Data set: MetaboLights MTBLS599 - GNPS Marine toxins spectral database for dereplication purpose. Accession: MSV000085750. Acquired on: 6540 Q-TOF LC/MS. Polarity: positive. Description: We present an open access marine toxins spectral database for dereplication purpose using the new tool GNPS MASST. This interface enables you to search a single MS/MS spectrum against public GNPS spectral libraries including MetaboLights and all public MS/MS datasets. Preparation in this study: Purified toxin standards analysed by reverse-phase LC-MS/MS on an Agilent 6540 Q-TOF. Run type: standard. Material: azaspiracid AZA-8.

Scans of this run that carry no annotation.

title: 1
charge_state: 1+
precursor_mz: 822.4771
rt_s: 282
masses: [58.039, 87.045, 90.976, 117.090, 177.128]
heights: [100, 29, 37, 22, 5]

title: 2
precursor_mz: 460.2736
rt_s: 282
masses: [62.928, 64.927, 67.054, 69.069, 70.064, 73.028, 77.038, 79.054, 81.033, 81.069, 87.044, 89.059, 91.054, 93.068, 125.059, 133.085, 154.121, 168.137, 183.100, 193.085, 277.142, 345.169, 362.269, 363.178, 372.252, 390.263, 408.272, 442.293]
heights: [74, 31, 19, 19, 23, 16, 28, 23, 41, 26, 27, 61, 21, 16, 23, 19, 16, 100, 26, 23, 16, 16, 51, 15, 64, 61, 32, 16]

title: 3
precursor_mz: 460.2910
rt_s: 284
masses: [62.929, 64.927, 67.053, 69.069, 70.065, 71.049, 73.028, 77.038, 79.053, 81.033, 81.070, 87.043, 89.059, 91.054, 125.059, 133.086, 154.122, 168.138, 183.101, 193.085, 277.143, 345.168, 362.268, 363.178, 372.251, 390.263, 408.273, 442.294]
heights: [88, 35, 29, 20, 22, 18, 19, 31, 18, 47, 25, 30, 61, 22, 25, 22, 25, 100, 37, 26, 23, 19, 45, 23, 73, 63, 31, 21]

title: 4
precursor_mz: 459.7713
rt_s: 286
masses: [62.928, 64.927, 65.038, 67.054, 69.069, 70.065, 71.048, 71.085, 73.028, 73.065, 77.038, 79.054, 81.033, 81.069, 87.044, 88.075, 89.059, 91.053, 93.069, 95.085, 107.085, 133.085, 168.137, 183.101, 362.265, 372.250, 446.289, 447.291]
heights: [100, 42, 17, 21, 19, 30, 19, 13, 24, 12, 36, 23, 18, 23, 30, 15, 71, 20, 22, 22, 12, 20, 26, 12, 14, 14, 38, 13]

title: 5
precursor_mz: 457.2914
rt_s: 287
masses: [62.929, 64.927, 65.039, 67.054, 69.069, 70.065, 71.049, 73.028, 73.064, 77.038, 79.053, 80.054, 80.973, 81.069, 83.085, 87.043, 88.075, 89.059, 90.976, 91.054, 93.068, 95.084, 98.984, 105.069, 107.085, 109.100, 133.087, 446.287]
heights: [100, 52, 16, 26, 29, 40, 22, 22, 11, 38, 23, 14, 10, 29, 13, 26, 19, 69, 10, 29, 14, 17, 14, 15, 12, 11, 14, 22]

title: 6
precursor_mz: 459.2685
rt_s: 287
masses: [62.929, 64.927, 65.038, 67.054, 69.069, 70.065, 71.049, 71.085, 73.028, 73.064, 77.038, 79.053, 80.053, 81.069, 87.044, 88.075, 89.059, 91.053, 93.069, 95.085, 98.983, 105.069, 106.066, 109.100, 113.059, 123.080, 133.085, 446.288]
heights: [100, 36, 11, 31, 17, 42, 18, 15, 20, 12, 40, 24, 17, 24, 26, 23, 79, 25, 13, 16, 14, 15, 10, 10, 11, 11, 28, 13]

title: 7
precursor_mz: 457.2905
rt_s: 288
masses: [62.928, 64.927, 65.038, 67.054, 69.069, 70.065, 71.049, 71.085, 73.028, 73.063, 77.038, 79.054, 80.052, 81.070, 87.043, 88.075, 89.059, 90.975, 91.054, 93.068, 94.066, 95.084, 98.983, 105.070, 107.085, 119.084, 133.087, 168.138]
heights: [100, 44, 10, 35, 21, 57, 20, 19, 32, 16, 37, 26, 19, 21, 28, 23, 67, 11, 32, 14, 10, 14, 18, 14, 12, 12, 17, 10]

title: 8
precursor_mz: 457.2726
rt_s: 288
masses: [60.044, 62.929, 64.926, 65.038, 67.054, 69.070, 70.065, 71.049, 71.085, 73.028, 73.064, 77.038, 79.054, 80.051, 81.069, 83.084, 87.043, 88.075, 89.059, 90.976, 91.054, 93.068, 95.085, 98.984, 107.085, 109.100, 123.081, 133.086]
heights: [10, 100, 39, 12, 31, 26, 70, 16, 17, 20, 10, 33, 19, 10, 20, 13, 26, 26, 75, 11, 24, 16, 14, 16, 15, 9, 10, 16]

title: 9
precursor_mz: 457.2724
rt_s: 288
masses: [62.928, 64.927, 65.038, 67.054, 69.069, 70.065, 71.048, 71.085, 73.028, 77.038, 79.053, 80.053, 80.973, 81.070, 87.044, 88.075, 89.059, 90.975, 91.054, 93.069, 94.066, 95.085, 98.984, 105.070, 107.047, 107.085, 119.085, 133.084]
heights: [100, 38, 13, 38, 20, 70, 21, 16, 20, 28, 19, 12, 10, 24, 19, 29, 66, 12, 25, 13, 10, 15, 10, 14, 9, 10, 11, 16]

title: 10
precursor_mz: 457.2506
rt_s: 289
masses: [62.923, 64.921, 65.033, 67.048, 69.063, 70.059, 71.043, 71.079, 73.022, 73.058, 77.031, 79.046, 80.046, 80.967, 81.063, 87.036, 88.067, 89.052, 90.968, 91.046, 93.061, 95.076, 98.975, 105.060, 107.076, 109.091, 115.043, 133.075]
heights: [100, 39, 11, 27, 17, 80, 17, 17, 18, 11, 37, 26, 11, 13, 15, 26, 41, 63, 8, 19, 17, 16, 16, 11, 10, 13, 9, 22]

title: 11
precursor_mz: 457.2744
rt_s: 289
masses: [62.929, 64.926, 65.038, 67.054, 69.069, 70.065, 71.049, 71.085, 73.028, 73.065, 77.038, 79.054, 80.052, 81.069, 87.043, 88.075, 89.059, 90.975, 91.053, 93.070, 95.085, 98.983, 105.070, 106.085, 107.085, 121.101, 123.080, 133.087]
heights: [100, 39, 15, 29, 28, 99, 19, 29, 31, 14, 38, 27, 12, 23, 31, 47, 78, 11, 34, 14, 25, 19, 14, 12, 11, 10, 10, 27]

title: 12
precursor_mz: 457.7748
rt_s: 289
masses: [62.928, 64.927, 65.037, 67.054, 69.069, 70.065, 71.049, 71.085, 73.028, 73.064, 77.038, 79.054, 80.052, 81.069, 87.043, 88.075, 89.059, 90.977, 91.053, 93.068, 95.084, 98.984, 102.067, 106.086, 107.085, 115.052, 121.100, 133.085]
heights: [95, 47, 14, 31, 23, 100, 15, 20, 22, 9, 34, 22, 20, 24, 26, 47, 70, 11, 26, 15, 16, 15, 16, 10, 14, 11, 9, 26]

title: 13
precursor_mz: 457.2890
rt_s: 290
masses: [62.928, 64.927, 65.039, 67.053, 69.069, 70.065, 71.049, 71.085, 73.028, 73.064, 77.038, 79.054, 80.052, 80.973, 81.069, 83.049, 83.085, 87.044, 88.075, 89.059, 90.976, 91.053, 93.066, 94.066, 95.084, 98.984, 105.069, 133.085]
heights: [100, 34, 12, 25, 20, 73, 13, 15, 22, 8, 27, 20, 12, 10, 18, 8, 12, 27, 41, 58, 9, 30, 9, 9, 17, 12, 7, 21]

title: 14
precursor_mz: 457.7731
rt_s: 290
masses: [62.929, 64.927, 65.038, 67.054, 69.069, 70.065, 71.049, 71.085, 73.028, 77.038, 79.054, 80.052, 80.973, 81.069, 83.084, 87.043, 88.075, 89.059, 90.977, 91.054, 93.069, 95.085, 98.983, 105.068, 107.085, 109.100, 115.052, 133.086]
heights: [100, 43, 13, 28, 18, 81, 14, 20, 30, 28, 24, 13, 14, 25, 9, 23, 37, 63, 10, 31, 13, 18, 15, 12, 9, 9, 10, 16]

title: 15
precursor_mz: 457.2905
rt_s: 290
masses: [62.928, 64.927, 65.039, 67.054, 69.070, 70.065, 71.048, 71.085, 73.028, 77.038, 79.054, 80.051, 80.973, 81.069, 83.085, 87.043, 88.075, 89.059, 91.054, 93.070, 95.085, 98.983, 105.068, 106.085, 107.084, 109.099, 133.084, 415.151]
heights: [100, 43, 11, 33, 20, 100, 19, 13, 28, 31, 24, 14, 10, 25, 9, 35, 45, 70, 20, 14, 20, 20, 11, 11, 13, 11, 16, 9]

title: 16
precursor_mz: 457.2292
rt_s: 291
masses: [62.922, 64.920, 67.047, 69.063, 70.058, 71.043, 71.078, 73.021, 73.057, 77.031, 79.046, 81.061, 83.040, 83.077, 87.035, 88.067, 89.050, 90.967, 91.044, 93.060, 95.075, 98.974, 102.056, 105.059, 109.090, 115.042, 133.072, 415.111]
heights: [100, 44, 33, 14, 89, 18, 15, 30, 10, 38, 23, 32, 10, 12, 37, 36, 93, 9, 22, 14, 22, 24, 11, 13, 10, 9, 17, 9]

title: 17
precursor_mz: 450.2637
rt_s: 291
masses: [62.929, 64.927, 65.038, 67.053, 69.069, 70.065, 71.049, 71.085, 73.028, 77.038, 79.054, 80.052, 80.973, 81.069, 83.085, 87.044, 88.075, 89.059, 90.976, 91.054, 93.069, 95.086, 98.983, 105.069, 106.085, 119.084, 124.081, 133.085]
heights: [100, 40, 16, 37, 26, 78, 20, 18, 38, 33, 31, 11, 12, 21, 12, 34, 27, 70, 10, 31, 18, 24, 12, 13, 9, 13, 9, 14]

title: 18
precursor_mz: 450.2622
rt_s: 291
masses: [62.928, 64.927, 65.038, 67.054, 69.069, 70.065, 71.049, 71.085, 73.028, 73.064, 77.038, 79.054, 80.054, 81.069, 83.085, 87.043, 88.075, 89.059, 91.053, 93.069, 95.085, 98.984, 102.067, 105.068, 113.057, 119.085, 123.080, 133.087]
heights: [100, 47, 14, 40, 23, 90, 25, 24, 34, 12, 40, 31, 15, 39, 15, 32, 44, 73, 24, 19, 16, 19, 11, 15, 11, 11, 13, 22]

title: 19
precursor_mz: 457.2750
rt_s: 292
masses: [62.929, 64.927, 65.038, 67.053, 69.069, 70.065, 71.048, 71.085, 73.028, 77.038, 79.054, 81.069, 83.085, 87.043, 88.075, 89.059, 90.975, 91.054, 93.069, 95.085, 97.065, 98.984, 99.044, 105.069, 109.100, 123.080, 128.061, 133.085]
heights: [100, 31, 16, 36, 24, 82, 18, 14, 39, 41, 29, 22, 11, 25, 28, 68, 13, 26, 13, 25, 9, 18, 14, 14, 15, 13, 9, 17]

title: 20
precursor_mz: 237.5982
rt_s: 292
masses: [60.080, 62.929, 64.927, 65.038, 67.053, 69.069, 70.065, 71.049, 71.085, 73.028, 77.038, 79.054, 81.069, 83.086, 87.044, 88.075, 89.059, 90.975, 91.054, 93.070, 94.064, 95.084, 98.983, 102.067, 105.069, 107.085, 109.100, 133.085]
heights: [9, 100, 43, 11, 27, 20, 53, 18, 26, 33, 36, 36, 27, 11, 23, 29, 69, 10, 28, 20, 9, 15, 9, 12, 17, 16, 13, 19]

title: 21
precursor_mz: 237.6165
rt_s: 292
masses: [62.929, 64.926, 65.038, 67.054, 69.070, 70.065, 71.048, 71.085, 73.028, 73.063, 77.038, 79.054, 80.052, 81.070, 87.043, 88.075, 89.059, 90.976, 91.053, 93.069, 95.085, 98.984, 105.068, 107.085, 109.101, 119.084, 123.079, 133.085]
heights: [100, 47, 15, 28, 24, 51, 18, 20, 30, 10, 35, 29, 14, 30, 34, 30, 71, 10, 23, 17, 21, 14, 14, 14, 12, 10, 12, 23]

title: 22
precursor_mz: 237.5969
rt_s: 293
masses: [62.928, 64.927, 65.037, 67.054, 69.069, 70.065, 71.049, 71.085, 73.028, 77.038, 79.053, 81.069, 83.084, 87.043, 88.076, 89.059, 91.054, 93.069, 94.065, 95.085, 98.984, 105.069, 107.084, 109.100, 115.053, 123.080, 123.115, 133.085]
heights: [100, 32, 12, 28, 22, 43, 15, 22, 31, 29, 22, 22, 12, 26, 23, 70, 21, 17, 11, 14, 10, 11, 13, 12, 9, 10, 9, 19]

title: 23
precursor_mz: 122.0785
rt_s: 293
masses: [60.081, 62.928, 64.927, 65.038, 67.054, 69.070, 70.065, 71.049, 71.085, 72.081, 73.028, 73.064, 77.038, 79.053, 80.053, 81.069, 87.043, 88.075, 89.059, 91.054, 93.069, 95.084, 99.043, 101.059, 105.069, 107.084, 109.100, 119.085]
heights: [9, 100, 46, 16, 47, 21, 51, 17, 14, 10, 29, 8, 42, 29, 10, 23, 28, 24, 77, 35, 13, 22, 9, 8, 14, 10, 10, 9]

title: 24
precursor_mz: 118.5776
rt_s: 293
masses: [62.928, 64.927, 65.038, 67.054, 69.070, 70.065, 71.049, 71.084, 73.028, 73.064, 77.038, 79.053, 80.053, 81.069, 83.050, 83.085, 87.043, 88.075, 89.059, 90.976, 91.053, 93.069, 94.064, 95.085, 97.064, 105.069, 107.085, 115.054]
heights: [100, 34, 10, 29, 20, 40, 18, 18, 39, 9, 39, 20, 9, 19, 10, 9, 30, 23, 61, 13, 25, 13, 8, 18, 9, 12, 13, 9]

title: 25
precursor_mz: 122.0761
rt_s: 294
masses: [62.929, 64.926, 65.037, 67.054, 69.070, 70.065, 71.049, 71.085, 73.028, 73.064, 77.038, 79.054, 80.052, 81.069, 83.084, 85.100, 87.043, 88.074, 89.059, 91.054, 93.068, 95.084, 97.066, 105.069, 107.048, 107.084, 109.100, 115.053]
heights: [100, 41, 11, 39, 28, 51, 20, 23, 34, 9, 44, 21, 14, 20, 11, 9, 22, 19, 85, 35, 14, 18, 9, 13, 9, 19, 9, 11]

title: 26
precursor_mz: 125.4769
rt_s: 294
masses: [60.045, 62.929, 64.927, 65.038, 67.054, 69.069, 70.064, 71.048, 71.085, 73.028, 77.038, 79.054, 80.054, 81.069, 83.085, 87.044, 88.075, 89.059, 90.976, 91.053, 93.068, 95.084, 97.099, 101.058, 102.067, 105.069, 107.085, 109.100]
heights: [10, 100, 36, 14, 23, 20, 32, 19, 15, 37, 36, 26, 11, 26, 12, 28, 15, 68, 9, 38, 16, 18, 9, 9, 10, 12, 11, 11]

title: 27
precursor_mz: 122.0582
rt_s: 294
masses: [62.928, 63.023, 64.927, 65.038, 67.054, 69.033, 69.069, 70.065, 71.048, 71.085, 73.028, 73.064, 77.038, 79.053, 80.052, 81.069, 83.085, 87.043, 88.075, 89.059, 90.975, 91.053, 93.069, 95.085, 105.068, 107.048, 107.085, 109.100]
heights: [100, 9, 48, 19, 37, 9, 19, 49, 21, 13, 31, 10, 44, 26, 14, 25, 10, 27, 19, 81, 11, 50, 19, 20, 19, 11, 12, 15]

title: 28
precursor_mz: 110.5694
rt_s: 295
masses: [62.929, 63.023, 64.927, 65.038, 67.054, 69.069, 70.065, 71.048, 71.085, 73.028, 73.064, 77.038, 79.054, 80.050, 81.069, 84.080, 87.043, 88.075, 89.059, 90.976, 91.054, 93.069, 95.085, 97.064, 102.067, 105.069, 107.048, 107.085]
heights: [100, 11, 46, 16, 31, 24, 47, 15, 13, 42, 9, 62, 23, 13, 16, 9, 29, 15, 71, 13, 47, 17, 20, 9, 13, 14, 11, 11]

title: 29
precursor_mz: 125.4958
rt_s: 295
masses: [62.929, 63.023, 64.927, 65.039, 67.054, 69.069, 70.065, 71.049, 71.085, 73.028, 77.038, 79.054, 80.050, 81.069, 83.085, 87.043, 88.075, 89.059, 90.976, 91.054, 93.068, 94.066, 95.085, 105.068, 107.049, 107.085, 119.084, 123.080]
heights: [100, 12, 35, 13, 24, 19, 34, 11, 15, 20, 40, 28, 14, 25, 15, 27, 15, 58, 9, 57, 17, 9, 16, 16, 11, 9, 10, 9]

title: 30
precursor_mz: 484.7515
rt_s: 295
masses: [62.923, 63.017, 64.921, 65.032, 67.048, 69.063, 70.059, 71.043, 71.079, 73.022, 77.031, 79.047, 80.045, 81.062, 83.077, 87.035, 88.067, 89.051, 91.045, 93.060, 95.076, 105.059, 107.040, 109.092, 113.049, 123.070, 133.075, 135.031]
heights: [100, 20, 48, 15, 19, 21, 35, 14, 18, 28, 51, 26, 11, 23, 10, 21, 14, 67, 67, 17, 13, 13, 11, 10, 10, 9, 16, 24]

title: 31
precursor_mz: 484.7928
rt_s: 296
masses: [62.928, 63.023, 64.926, 65.038, 67.054, 69.069, 70.065, 71.049, 71.085, 73.028, 77.038, 79.054, 80.051, 81.069, 83.085, 87.044, 88.075, 89.059, 91.054, 93.069, 95.084, 105.070, 107.048, 115.053, 119.084, 123.080, 133.086, 135.043]
heights: [100, 12, 44, 16, 28, 20, 38, 16, 14, 27, 49, 21, 14, 29, 10, 22, 12, 74, 79, 16, 17, 16, 11, 10, 11, 12, 17, 21]

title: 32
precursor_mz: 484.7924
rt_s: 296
masses: [60.044, 62.928, 63.022, 64.927, 65.038, 67.054, 69.069, 70.065, 71.049, 71.085, 73.028, 77.038, 79.053, 80.053, 81.069, 83.085, 87.044, 88.075, 89.059, 91.054, 93.069, 95.085, 105.069, 107.049, 107.083, 109.100, 133.085, 135.043]
heights: [8, 100, 19, 38, 18, 25, 24, 40, 10, 17, 28, 65, 34, 10, 27, 9, 16, 15, 62, 83, 12, 16, 23, 17, 10, 8, 20, 19]

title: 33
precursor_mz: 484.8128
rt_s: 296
masses: [62.928, 64.927, 65.038, 67.054, 69.069, 70.065, 71.049, 71.085, 73.028, 77.038, 79.053, 80.053, 81.069, 83.085, 87.044, 88.075, 89.059, 90.977, 91.054, 92.056, 93.069, 94.064, 95.085, 105.069, 107.048, 107.084, 133.085, 135.043]
heights: [100, 40, 21, 33, 25, 48, 21, 15, 30, 74, 26, 13, 22, 18, 24, 19, 79, 12, 96, 11, 16, 12, 16, 21, 14, 12, 25, 24]

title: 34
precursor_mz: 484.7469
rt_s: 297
masses: [62.922, 64.920, 65.032, 67.047, 69.063, 70.058, 71.042, 71.078, 73.021, 77.030, 79.046, 80.046, 81.062, 83.076, 87.034, 88.067, 89.051, 91.044, 93.059, 95.075, 105.059, 107.038, 107.073, 109.089, 123.067, 133.073, 135.029, 161.079]
heights: [91, 39, 13, 27, 24, 40, 17, 12, 19, 62, 27, 10, 23, 11, 26, 14, 59, 100, 14, 12, 17, 8, 11, 9, 9, 14, 19, 10]

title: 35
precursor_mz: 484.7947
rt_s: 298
masses: [62.929, 63.022, 64.927, 65.038, 67.054, 69.069, 70.065, 71.049, 71.085, 73.028, 77.038, 79.054, 81.070, 83.084, 87.043, 88.075, 89.059, 90.975, 91.054, 92.055, 93.068, 95.085, 102.090, 105.069, 107.049, 107.084, 133.086, 135.043]
heights: [74, 13, 35, 16, 24, 15, 68, 9, 15, 18, 47, 25, 21, 10, 20, 27, 59, 8, 100, 9, 11, 17, 10, 15, 15, 8, 15, 18]

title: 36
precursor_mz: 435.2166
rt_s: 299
masses: [62.922, 63.016, 64.920, 65.031, 67.048, 69.063, 70.058, 71.041, 71.078, 73.021, 77.031, 79.046, 81.062, 87.035, 88.067, 89.051, 90.966, 91.045, 92.048, 95.075, 102.058, 102.082, 105.059, 107.038, 123.068, 133.074, 135.030, 161.079]
heights: [65, 14, 29, 13, 29, 15, 100, 12, 22, 18, 44, 26, 18, 14, 37, 44, 8, 61, 8, 14, 8, 9, 15, 14, 8, 8, 18, 12]

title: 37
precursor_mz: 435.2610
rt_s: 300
masses: [62.929, 63.022, 64.927, 65.038, 67.054, 69.070, 70.065, 71.049, 71.069, 71.086, 73.028, 77.038, 79.054, 80.053, 81.070, 83.085, 87.044, 88.075, 89.059, 91.054, 93.069, 95.084, 102.091, 105.069, 107.049, 107.085, 133.087, 135.043]
heights: [82, 15, 33, 16, 28, 23, 100, 15, 8, 20, 23, 52, 21, 14, 21, 8, 17, 44, 57, 46, 16, 13, 10, 14, 12, 10, 11, 15]

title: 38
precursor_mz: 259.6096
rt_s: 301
masses: [60.044, 62.928, 63.022, 64.926, 65.037, 67.054, 69.069, 70.065, 71.049, 71.085, 73.028, 77.038, 79.054, 81.070, 83.049, 87.044, 88.075, 89.059, 90.977, 91.053, 93.069, 95.085, 102.067, 105.069, 107.085, 123.079, 133.085, 135.043]
heights: [14, 99, 10, 43, 15, 34, 25, 100, 16, 21, 19, 57, 23, 20, 10, 30, 46, 61, 10, 38, 15, 16, 12, 19, 10, 12, 14, 19]

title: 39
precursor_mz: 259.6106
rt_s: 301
masses: [60.080, 62.928, 64.927, 65.038, 67.054, 69.069, 70.065, 71.048, 71.085, 73.028, 77.038, 79.054, 80.053, 81.069, 83.085, 87.043, 88.075, 89.059, 90.975, 91.054, 93.068, 95.085, 102.091, 105.069, 107.049, 107.085, 133.086, 135.043]
heights: [14, 100, 50, 13, 34, 26, 90, 17, 17, 22, 59, 25, 14, 23, 10, 20, 30, 77, 11, 45, 20, 17, 11, 14, 10, 11, 19, 18]

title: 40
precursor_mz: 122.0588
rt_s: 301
masses: [62.929, 64.927, 65.038, 67.054, 69.070, 70.065, 71.049, 71.085, 73.028, 73.065, 77.038, 79.054, 80.054, 81.069, 83.049, 83.085, 87.043, 88.075, 89.059, 90.976, 91.054, 93.069, 94.065, 95.085, 97.065, 101.059, 102.090, 105.070]
heights: [100, 45, 19, 37, 31, 81, 18, 20, 29, 9, 59, 31, 11, 30, 13, 15, 37, 31, 78, 11, 51, 22, 12, 24, 9, 14, 14, 10]

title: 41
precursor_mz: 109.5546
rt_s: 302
masses: [62.929, 64.927, 65.038, 67.053, 69.069, 70.065, 71.049, 71.084, 73.028, 77.038, 79.054, 80.049, 81.069, 83.048, 83.085, 87.044, 88.074, 89.059, 90.975, 91.053, 93.069, 94.064, 95.085, 97.064, 101.059, 105.069, 107.048, 107.084]
heights: [100, 36, 19, 32, 26, 90, 16, 17, 23, 52, 29, 11, 28, 12, 10, 30, 21, 69, 10, 42, 17, 11, 20, 12, 12, 16, 12, 12]

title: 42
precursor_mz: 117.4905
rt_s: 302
masses: [62.929, 63.022, 64.927, 65.038, 67.054, 69.070, 70.064, 71.049, 71.085, 73.027, 73.064, 77.038, 79.054, 80.053, 81.069, 83.084, 87.043, 88.075, 89.059, 91.054, 93.069, 95.085, 97.100, 105.070, 107.049, 107.084, 109.066, 109.099]
heights: [100, 9, 46, 20, 37, 29, 50, 20, 23, 24, 13, 48, 26, 10, 18, 12, 33, 30, 78, 40, 18, 18, 11, 12, 10, 9, 11, 13]

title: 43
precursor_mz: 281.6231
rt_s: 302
masses: [62.929, 64.926, 65.038, 67.054, 69.069, 70.065, 71.050, 71.085, 73.028, 73.064, 77.038, 79.053, 80.051, 81.069, 83.050, 87.044, 88.075, 89.059, 90.977, 91.053, 93.067, 95.084, 99.043, 101.060, 105.069, 109.101, 119.086, 133.086]
heights: [100, 39, 19, 39, 29, 58, 18, 26, 22, 11, 43, 29, 13, 24, 11, 28, 26, 85, 10, 52, 19, 21, 12, 11, 11, 11, 11, 15]

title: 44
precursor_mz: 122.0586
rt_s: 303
masses: [62.929, 64.927, 65.038, 67.054, 69.069, 70.065, 71.049, 71.085, 73.028, 77.038, 79.054, 80.051, 81.069, 83.085, 87.043, 88.075, 89.059, 90.975, 91.054, 93.069, 94.065, 95.050, 95.085, 97.102, 101.060, 105.069, 107.049, 107.083]
heights: [100, 45, 15, 27, 15, 44, 22, 13, 21, 46, 28, 11, 19, 9, 25, 23, 67, 15, 43, 16, 9, 9, 18, 10, 11, 13, 9, 12]

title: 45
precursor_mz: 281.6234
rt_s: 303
masses: [62.929, 63.022, 64.927, 65.038, 67.054, 68.049, 69.069, 70.064, 71.048, 71.085, 73.028, 77.038, 79.053, 81.069, 83.049, 83.085, 87.043, 88.075, 89.059, 91.054, 93.069, 95.085, 99.044, 105.069, 107.084, 109.101, 123.080, 133.085]
heights: [100, 10, 40, 17, 43, 10, 30, 57, 17, 17, 24, 49, 25, 23, 10, 17, 26, 16, 78, 38, 21, 25, 10, 19, 13, 10, 11, 22]

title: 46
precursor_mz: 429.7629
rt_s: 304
masses: [62.929, 64.927, 65.038, 67.054, 69.069, 70.065, 71.048, 71.085, 72.080, 73.028, 77.038, 79.054, 80.052, 81.069, 83.049, 83.085, 87.043, 88.074, 89.059, 91.054, 93.069, 95.085, 97.065, 105.069, 107.084, 109.100, 115.052, 133.086]
heights: [100, 42, 16, 33, 32, 48, 20, 18, 10, 21, 56, 31, 14, 33, 13, 13, 29, 17, 75, 40, 15, 23, 13, 15, 13, 13, 10, 20]

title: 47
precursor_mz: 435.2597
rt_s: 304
masses: [62.928, 64.926, 65.038, 67.054, 69.069, 70.065, 71.049, 71.085, 72.081, 73.028, 73.065, 77.038, 79.053, 80.052, 81.069, 83.085, 87.044, 88.075, 89.059, 91.054, 93.069, 94.065, 95.086, 105.068, 107.084, 109.101, 123.080, 133.085]
heights: [100, 60, 21, 28, 31, 57, 15, 35, 13, 27, 11, 54, 22, 15, 44, 12, 23, 24, 91, 47, 17, 11, 24, 12, 18, 11, 16, 18]

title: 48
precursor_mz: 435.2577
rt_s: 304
masses: [62.928, 64.927, 65.038, 67.054, 69.070, 70.065, 71.049, 71.085, 72.082, 73.028, 77.038, 79.054, 80.051, 81.069, 83.085, 84.080, 87.044, 88.075, 89.059, 90.975, 91.054, 93.068, 95.084, 102.090, 105.069, 109.099, 119.084, 133.085]
heights: [100, 42, 12, 30, 26, 54, 20, 22, 11, 29, 42, 21, 9, 38, 13, 11, 24, 24, 82, 10, 35, 14, 23, 9, 9, 9, 13, 19]

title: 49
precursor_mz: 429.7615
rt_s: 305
masses: [62.929, 64.927, 65.038, 67.054, 69.069, 70.065, 71.049, 71.085, 72.081, 73.028, 73.065, 77.038, 79.054, 81.069, 83.084, 87.043, 88.075, 89.059, 91.054, 93.069, 95.085, 102.091, 105.068, 109.099, 121.100, 123.080, 133.085, 133.099]
heights: [100, 44, 14, 36, 30, 41, 20, 19, 11, 25, 12, 50, 25, 27, 12, 25, 29, 77, 41, 15, 19, 11, 12, 12, 11, 12, 19, 10]

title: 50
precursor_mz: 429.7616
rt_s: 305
masses: [60.044, 62.928, 64.927, 65.038, 67.054, 69.069, 70.065, 71.049, 71.085, 72.080, 73.028, 77.038, 79.054, 80.051, 81.069, 83.085, 87.044, 88.075, 89.059, 91.054, 93.068, 95.085, 102.090, 105.069, 107.084, 115.052, 121.100, 133.084]
heights: [11, 100, 45, 17, 38, 33, 53, 21, 27, 12, 26, 61, 28, 19, 31, 13, 23, 18, 99, 35, 18, 20, 12, 13, 12, 12, 11, 21]

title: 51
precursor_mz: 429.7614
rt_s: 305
masses: [60.045, 62.929, 64.927, 65.038, 67.054, 69.070, 70.065, 71.048, 71.085, 73.028, 77.038, 79.054, 81.069, 83.085, 86.096, 87.044, 88.075, 89.059, 90.976, 91.054, 93.069, 94.064, 95.085, 97.100, 101.059, 105.068, 109.101, 133.085]
heights: [8, 100, 36, 15, 34, 23, 41, 13, 19, 21, 39, 17, 32, 10, 8, 22, 16, 61, 8, 31, 13, 10, 21, 8, 8, 12, 11, 14]
